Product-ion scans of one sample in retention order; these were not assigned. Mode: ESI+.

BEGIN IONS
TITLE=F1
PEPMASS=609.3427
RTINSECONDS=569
423.3620 7
424.3709 4
606.4204 2
607.3263 27
609.3414 100
END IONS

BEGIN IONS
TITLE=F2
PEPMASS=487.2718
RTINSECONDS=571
163.1146 16
203.1443 36
219.1759 100
220.1770 15
259.1704 14
320.0847 12
334.0922 13
336.1251 28
388.1546 32
480.2592 17
END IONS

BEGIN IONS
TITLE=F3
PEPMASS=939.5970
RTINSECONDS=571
661.4085 1
937.5865 3
939.5968 100
END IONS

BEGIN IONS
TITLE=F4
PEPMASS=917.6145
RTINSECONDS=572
415.1758 99
416.1787 26
471.2397 92
472.2439 28
527.3018 100
528.3049 40
563.2271 25
581.2382 37
619.2908 23
637.3018 31
END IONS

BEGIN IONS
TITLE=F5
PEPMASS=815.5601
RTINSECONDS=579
158.9652 5
815.5613 100
END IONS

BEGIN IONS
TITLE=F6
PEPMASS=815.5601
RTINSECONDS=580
814.5429 11
815.0502 6
815.5599 100
END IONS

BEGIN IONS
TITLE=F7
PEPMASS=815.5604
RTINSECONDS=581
814.5536 10
815.0589 9
815.4427 2
815.5620 100
END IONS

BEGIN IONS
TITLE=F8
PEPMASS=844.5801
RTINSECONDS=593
162.9084 4
844.5810 100
END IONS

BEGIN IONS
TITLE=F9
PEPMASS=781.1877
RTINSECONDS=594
73.0477 2
225.0446 2
285.0128 2
299.0645 3
355.0701 5
356.0714 6
357.0695 6
358.0725 3
372.1029 3
781.1880 100
END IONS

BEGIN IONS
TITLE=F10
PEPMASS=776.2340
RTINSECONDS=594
223.0641 22
281.0522 25
299.0630 33
355.0719 100
356.0719 39
357.0708 18
359.0305 32
371.1032 35
372.1019 16
429.0896 25
END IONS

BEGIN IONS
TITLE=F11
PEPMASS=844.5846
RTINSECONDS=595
64.9809 2
782.1942 3
783.1958 3
784.1880 2
785.1844 2
844.5812 100
END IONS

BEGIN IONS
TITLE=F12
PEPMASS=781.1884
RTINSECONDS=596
64.9786 5
223.0656 7
281.0538 5
299.0644 5
300.0580 5
355.0706 4
357.0707 12
358.0739 4
372.1083 5
781.1871 100
END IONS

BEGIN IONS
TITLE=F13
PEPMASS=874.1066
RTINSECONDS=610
872.5900 9
874.1057 100
END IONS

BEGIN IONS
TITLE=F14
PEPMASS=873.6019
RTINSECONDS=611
186.3195 3
873.6019 100
END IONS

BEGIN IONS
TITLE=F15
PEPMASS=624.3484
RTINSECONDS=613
393.9720 3
413.9771 2
415.9734 2
455.9883 2
475.9953 3
477.9901 5
540.0076 12
541.0090 2
558.0178 4
622.0297 100
END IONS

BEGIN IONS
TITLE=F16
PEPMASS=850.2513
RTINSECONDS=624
223.0649 20
281.0527 20
299.0645 29
355.0704 100
356.0729 33
357.0684 23
359.0290 29
371.1019 36
372.1025 16
429.0887 23
END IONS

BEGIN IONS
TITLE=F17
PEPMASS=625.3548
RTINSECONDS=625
393.9724 3
413.9782 2
455.9896 2
475.9957 3
477.9916 5
540.0071 13
541.0098 3
558.0173 4
622.0296 100
623.0330 27
END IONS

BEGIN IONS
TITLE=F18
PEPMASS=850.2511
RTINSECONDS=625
223.0636 19
281.0499 13
299.0624 28
341.0205 22
355.0713 100
356.0738 32
357.0730 25
359.0315 18
371.1002 37
429.0912 13
END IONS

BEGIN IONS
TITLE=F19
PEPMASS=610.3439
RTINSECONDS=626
115.9666 5
117.9607 9
119.9565 6
267.0014 4
355.0690 5
607.3225 36
608.3293 25
610.3462 100
END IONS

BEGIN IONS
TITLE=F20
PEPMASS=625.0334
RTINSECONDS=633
393.9719 2
413.9782 2
415.9728 2
455.9893 2
475.9953 3
477.9901 5
540.0074 12
558.0171 4
622.0295 100
623.0322 22
END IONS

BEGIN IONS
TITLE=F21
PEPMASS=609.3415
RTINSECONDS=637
115.9648 3
190.9013 4
355.0703 3
607.3274 32
609.3417 100
END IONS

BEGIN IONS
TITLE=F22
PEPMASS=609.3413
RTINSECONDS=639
285.0090 3
558.0070 3
607.3281 18
609.3405 100
END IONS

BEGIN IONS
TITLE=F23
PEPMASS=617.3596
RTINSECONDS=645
219.1758 75
331.9552 13
393.9721 25
413.9780 15
415.9743 13
455.9885 20
475.9960 25
477.9904 39
540.0071 100
558.0176 42
END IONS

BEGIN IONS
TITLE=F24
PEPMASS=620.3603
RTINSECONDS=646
219.1746 16
393.9718 18
413.9790 12
415.9743 12
455.9887 17
475.9958 18
477.9900 34
540.0068 100
541.0103 10
558.0176 31
END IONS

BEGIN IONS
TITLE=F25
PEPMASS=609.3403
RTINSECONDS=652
115.9646 2
117.9601 5
355.0693 1
606.3044 1
607.2259 1
607.3251 22
609.3412 100
END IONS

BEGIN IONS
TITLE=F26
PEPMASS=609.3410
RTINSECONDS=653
115.9648 1
117.9604 5
118.9613 1
119.9614 1
355.0728 1
371.1018 1
607.3268 27
609.3408 100
END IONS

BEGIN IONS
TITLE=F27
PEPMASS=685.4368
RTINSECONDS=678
685.4374 100
END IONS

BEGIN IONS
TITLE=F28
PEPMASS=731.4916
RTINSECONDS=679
69.0472 8
551.3402 5
647.4250 6
663.4518 4
686.4432 22
687.4432 100
688.4470 18
691.4190 6
691.9154 7
692.9109 4
END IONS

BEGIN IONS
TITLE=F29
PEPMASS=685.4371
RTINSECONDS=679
685.4370 100
END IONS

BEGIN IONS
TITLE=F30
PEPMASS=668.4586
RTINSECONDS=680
496.2708 9
497.2716 11
553.3395 9
583.0449 3
609.4051 6
668.4596 100
END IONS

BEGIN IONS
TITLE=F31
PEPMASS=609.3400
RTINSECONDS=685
607.3287 16
609.3411 100
END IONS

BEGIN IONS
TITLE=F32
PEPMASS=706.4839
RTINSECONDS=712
64.9797 3
90.9782 5
129.9874 3
158.9663 8
216.9245 5
226.9533 12
265.9613 10
687.1417 4
706.4833 100
END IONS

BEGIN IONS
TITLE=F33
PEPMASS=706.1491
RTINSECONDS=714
129.9888 6
158.9639 4
190.9731 4
226.9518 14
265.9670 4
706.1484 100
END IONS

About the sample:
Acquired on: maXis
Sample: method: C18 RP-UHPLC, positive, Bruker maXis Impact; run type: blank
Data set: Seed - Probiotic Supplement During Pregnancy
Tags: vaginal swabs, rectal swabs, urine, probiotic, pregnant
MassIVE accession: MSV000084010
